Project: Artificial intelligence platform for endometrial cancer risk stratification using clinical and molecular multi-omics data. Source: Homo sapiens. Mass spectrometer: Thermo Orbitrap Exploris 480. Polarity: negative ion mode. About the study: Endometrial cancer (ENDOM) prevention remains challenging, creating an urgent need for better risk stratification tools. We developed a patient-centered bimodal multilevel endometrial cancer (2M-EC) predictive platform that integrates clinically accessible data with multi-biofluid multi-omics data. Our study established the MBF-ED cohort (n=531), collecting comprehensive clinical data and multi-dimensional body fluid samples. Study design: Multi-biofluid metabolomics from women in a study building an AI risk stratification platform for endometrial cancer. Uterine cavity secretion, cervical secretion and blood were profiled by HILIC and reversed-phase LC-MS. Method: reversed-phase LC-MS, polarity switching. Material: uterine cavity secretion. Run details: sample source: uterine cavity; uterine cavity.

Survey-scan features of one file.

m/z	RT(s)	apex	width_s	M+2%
586.166	536	9.2e5	11	-
201.941	536	6.4e5	17	-
229.196	537	4.6e6	3	-
942.401	537	4.3e6	3	-
1084.794	537	4.1e6	3	-
81.809	537	3.9e6	3	-
412.210	537	3.2e6	3	-
509.383	537	2.8e6	5	-
255.212	537	2.4e6	2	-
249.186	537	2.0e6	3	-
299.259	537	1.8e6	5	-
433.236	537	1.8e6	5	-
536.404	537	1.7e6	6	-
845.565	537	1.6e6	9	-
224.563	537	1.4e6	11	-
711.490	537	1.4e6	3	-
81.807	537	1.1e6	4	-
363.230	537	1.1e6	5	-
443.335	537	1.0e6	3	-
201.880	537	1.0e6	7	-
440.346	537	1.0e6	4	-
82.060	537	1.0e6	3	-
178.888	537	8.0e5	6	-
159.979	537	8.0e5	22	-
239.868	537	7.4e5	21	-
214.852	537	7.0e5	5	-
395.220	537	6.9e5	4	-
431.316	538	5.2e6	3	-
748.528	538	5.2e6	11	-
409.236	538	3.8e6	4	-
161.914	538	3.8e6	8	-
515.374	538	3.4e6	4	-
819.550	538	2.7e6	7	-
570.172	538	2.7e6	11	-
507.369	538	2.4e6	6	-
1110.808	538	2.4e6	3	-
636.387	538	2.2e6	2	-
481.236	538	1.8e6	3	-
347.295	538	1.8e6	9	-
533.384	538	1.7e6	20	-
469.353	538	1.7e6	3	-
291.200	538	1.7e6	9	-
520.408	538	1.7e6	5	-
191.181	538	1.4e6	3	-
200.859	538	1.4e6	10	-
297.223	538	1.3e6	3	-
411.312	538	1.3e6	4	-
631.163	538	1.1e6	17	-
607.457	538	1.0e6	11	-
389.215	538	9.7e5	5	-
161.894	538	8.3e5	30	-
793.534	538	7.6e5	5	-
133.924	538	5.8e5	30	-
451.343	538	5.1e6	7	-
265.217	538	3.9e6	4	-
313.238	538	3.6e6	4	-
410.237	538	3.4e6	5	-
642.362	538	1.5e6	3	-
225.025	538	1.3e6	3	-
774.543	538	1.1e6	7	-
297.047	538	1.1e6	3	-
88.988	538	7.4e5	47	-
182.857	538	5.6e5	9	-
239.060	539	5.0e6	3	-
393.301	539	4.0e6	8	-
653.300	539	9.4e5	3	-
1003.672	540	5.1e6	3	-
623.437	540	1.6e6	3	-
443.317	540	5.7e6	10	-
558.332	540	5.4e6	5	33
273.234	540	3.8e6	5	-
523.304	540	1.6e6	3	-
1137.523	540	1.3e6	4	-
323.306	540	9.2e5	3	-
224.069	540	8.8e5	3	-
337.215	541	1.9e6	3	-
379.180	541	1.6e6	3	-
394.305	541	1.4e6	7	-
157.123	541	8.7e5	3	-
279.233	542	5.7e6	3	-
89.024	542	3.8e6	20	-
534.356	542	2.7e6	3	-
608.393	542	2.3e6	3	-
309.204	542	1.7e6	3	-
164.896	542	1.2e6	3	-
554.288	542	1.2e6	3	-
467.214	542	1.0e6	3	-
363.185	542	4.0e6	4	-
579.411	542	2.1e6	3	-
493.389	542	1.8e6	7	-
342.265	543	4.9e6	3	-
457.236	543	2.3e6	7	-
918.400	544	3.6e6	4	-
625.460	544	3.2e6	3	-
231.212	544	2.8e6	5	-
385.235	544	2.3e6	5	-
80.305	544	2.1e6	4	-
285.222	544	5.3e6	4	-
629.455	544	4.3e6	3	-
403.158	544	4.1e6	5	-
